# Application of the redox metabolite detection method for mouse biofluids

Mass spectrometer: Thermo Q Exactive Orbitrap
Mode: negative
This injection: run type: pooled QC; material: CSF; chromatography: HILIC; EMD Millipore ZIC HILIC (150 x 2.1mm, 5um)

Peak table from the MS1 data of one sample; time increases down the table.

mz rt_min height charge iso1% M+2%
151.051 2.44 3.5e4 - - -
303.036 2.44 3.4e4 - - -
152.989 2.44 3.1e4 - - -
127.985 2.44 3.0e4 - - -
149.994 2.44 2.9e4 - - -
428.002 2.44 2.8e4 - - -
259.033 2.44 2.7e4 - - -
293.143 2.44 2.4e4 - - -
226.018 2.44 2.2e4 - - -
339.327 2.44 2.2e4 - - -
116.035 2.44 2.0e4 - - -
251.096 2.44 1.9e4 - - -
126.092 2.44 1.7e4 - - -
229.023 2.44 1.7e4 - - -
321.174 2.44 1.6e4 - - -
120.009 2.44 1.6e4 - - -
240.051 2.46 1.6e4 - - -
298.943 2.47 3.9e4 - - -
394.966 2.47 3.7e4 - - -
180.034 2.47 3.0e4 - - -
238.128 2.47 2.7e4 - - -
127.004 2.47 2.0e4 - - -
199.007 2.47 1.9e4 - - -
145.014 2.47 1.6e4 - - -
187.061 2.49 2.4e4 - - -
212.075 2.49 2.0e4 - - -
319.899 2.49 1.9e4 - - -
221.118 2.49 1.9e4 - - -
138.942 2.49 1.8e4 - - -
212.002 2.49 1.7e4 - - -
156.943 2.52 3.3e4 - - -
80.012 2.52 2.0e4 - - -
141.056 2.54 2.1e4 - - -
239.129 2.54 1.9e4 - - -
126.020 2.54 1.6e4 - - -
139.023 2.54 1.5e4 - - -
413.942 2.57 3.6e4 - - -
125.061 2.57 2.6e4 - - -
282.911 2.57 2.5e4 - - -
181.992 2.57 2.2e4 - - -
605.971 2.57 2.1e4 - - -
400.868 2.57 1.6e4 - - -
191.020 2.57 1.5e4 - - -
182.987 2.60 1.7e5 - - -
169.087 2.60 4.8e4 - - -
290.990 2.60 4.5e4 - - -
183.995 2.60 3.2e4 - - -
94.038 2.60 2.2e4 - - -
108.022 2.60 2.0e4 - - -
167.058 2.60 2.0e4 - - -
222.915 2.60 1.9e4 - - -
408.981 2.60 1.7e4 - - -
94.030 2.60 1.6e4 - - -
448.967 2.60 1.6e4 - - -
171.012 2.62 6.5e4 - - -
337.991 2.62 2.8e4 - - -
206.047 2.62 2.0e4 - - -
306.019 2.62 1.9e4 - - -
235.134 2.62 1.7e4 - - -
403.963 2.62 1.6e4 - - -
194.940 2.62 1.5e4 - - -
244.985 2.65 2.8e4 - - -
197.155 2.65 2.1e4 - - -
127.004 2.65 2.1e4 - - -
223.077 2.65 2.0e4 - - -
130.095 2.65 1.8e4 - - -
125.024 2.65 1.6e4 - - -
234.150 2.65 1.6e4 - - -
185.009 2.67 1.3e5 - - -
223.134 2.67 2.5e4 - - -
213.015 2.67 2.0e4 - - -
251.165 2.67 1.8e4 - - -
116.072 2.67 1.8e4 - - -
75.045 2.67 1.5e4 - - -
149.000 2.70 8.0e4 - - -
275.041 2.70 5.6e4 - - -
134.047 2.70 3.6e4 - - -
103.999 2.70 2.9e4 - - -
312.914 2.70 2.1e4 - - -
267.144 2.70 1.9e4 - - -
145.014 2.70 1.9e4 - - -
256.046 2.70 1.8e4 - - -
113.097 2.70 1.6e4 - - -
206.163 2.70 1.6e4 - - -
162.983 2.70 1.5e4 - - -
122.995 2.72 3.2e4 - - -
94.984 2.72 2.3e4 - - -
167.058 2.72 2.3e4 - - -
247.170 2.72 1.8e4 - - -
179.000 2.72 1.7e4 - - -
400.868 2.72 1.6e4 - - -
169.135 2.72 1.6e4 - - -
93.019 2.75 5.0e4 - - -
245.030 2.75 4.3e4 - - -
261.937 2.75 3.4e4 - - -
236.105 2.75 1.9e4 - - -
182.964 2.75 1.6e4 - - -
173.118 2.75 1.5e4 - - -
170.001 2.77 1.7e5 - - -
122.033 2.77 3.2e4 - - -
